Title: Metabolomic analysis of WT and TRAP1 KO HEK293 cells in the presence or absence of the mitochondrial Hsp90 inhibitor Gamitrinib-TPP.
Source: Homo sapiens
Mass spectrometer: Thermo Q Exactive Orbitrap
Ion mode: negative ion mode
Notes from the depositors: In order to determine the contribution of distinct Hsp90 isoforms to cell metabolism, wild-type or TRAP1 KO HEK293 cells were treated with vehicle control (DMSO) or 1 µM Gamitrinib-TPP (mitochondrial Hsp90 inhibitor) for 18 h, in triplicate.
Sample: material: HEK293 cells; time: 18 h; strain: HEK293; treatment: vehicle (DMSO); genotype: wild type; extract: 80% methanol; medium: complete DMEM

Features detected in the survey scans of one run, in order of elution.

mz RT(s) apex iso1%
315.081 549 1.5e5 -
349.102 549 1.3e5 -
367.105 549 9.8e4 -
338.056 549 4.9e4 -
229.052 549 4.3e4 -
216.013 549 4.2e4 -
180.077 549 3.1e4 -
183.027 549 2.9e4 -
278.044 550 9.5e4 -
322.078 550 8.4e4 -
176.002 550 6.8e4 -
180.075 550 6.7e4 -
146.038 550 5.9e4 -
404.082 550 5.8e4 -
420.059 550 5.6e4 -
218.033 550 5.5e4 -
182.071 550 4.8e4 -
146.092 550 4.7e4 -
341.172 550 4.1e4 -
431.105 550 4.0e4 -
508.065 550 3.7e4 -
146.056 550 3.5e4 -
365.135 550 3.4e4 -
206.103 550 3.3e4 -
366.109 550 3.1e4 -
184.062 550 2.7e4 -
360.130 552 3.3e5 17
344.073 552 3.0e5 15
383.123 552 2.2e5 26
320.011 552 1.9e5 -
405.105 552 1.1e5 26
238.025 552 9.3e4 -
426.076 552 9.3e4 -
366.055 552 9.2e4 -
202.049 552 8.3e4 -
360.047 552 5.8e4 -
448.058 552 5.6e4 -
256.094 552 5.6e4 -
248.054 552 5.3e4 -
304.090 552 4.0e4 -
140.010 552 3.3e4 -
276.055 553 8.6e4 -
282.034 553 4.7e4 -
300.025 553 3.9e4 -
399.097 553 3.7e4 -
361.007 553 3.6e4 -
240.022 553 3.5e4 -
487.108 553 2.8e4 -
148.044 554 4.5e5 -
202.026 554 3.4e5 -
171.027 554 3.2e5 -
231.024 554 3.1e5 -
115.021 554 2.4e5 -
187.010 554 2.0e5 -
151.026 554 1.7e5 -
151.061 554 1.4e5 -
202.988 554 1.2e5 -
89.022 554 9.0e4 -
160.062 554 8.9e4 -
265.044 554 8.9e4 -
155.010 554 6.9e4 -
248.973 554 5.7e4 -
150.019 554 5.3e4 -
220.996 554 5.0e4 -
142.975 554 5.0e4 -
176.981 554 4.9e4 -
192.959 554 3.7e4 -
180.074 555 6.0e4 -
421.078 555 3.7e4 -
344.061 555 2.7e4 -
189.041 557 3.0e5 6
124.991 557 1.4e5 -
135.045 557 1.2e5 -
284.052 557 1.2e5 -
354.032 557 6.6e4 -
97.004 557 4.1e4 -
382.029 557 3.5e4 -
426.063 557 2.9e4 -
155.010 558 2.7e4 -
114.031 559 6.9e4 -
171.078 559 4.0e4 -
269.013 559 2.9e4 -
155.046 560 2.1e5 -
239.040 560 1.1e5 -
141.022 562 9.2e4 -
230.103 562 4.3e4 -
362.146 562 3.2e4 -
215.067 562 3.1e4 -
234.976 563 8.8e4 -
233.078 563 5.3e4 -
321.043 563 4.6e4 -
174.962 564 4.6e4 -
381.009 566 9.9e4 -
344.958 567 4.4e4 -
274.037 567 3.6e4 -
366.034 567 3.5e4 -
181.079 567 3.3e4 -
545.014 567 2.8e4 -
168.078 568 8.5e4 -
285.046 568 7.8e4 -
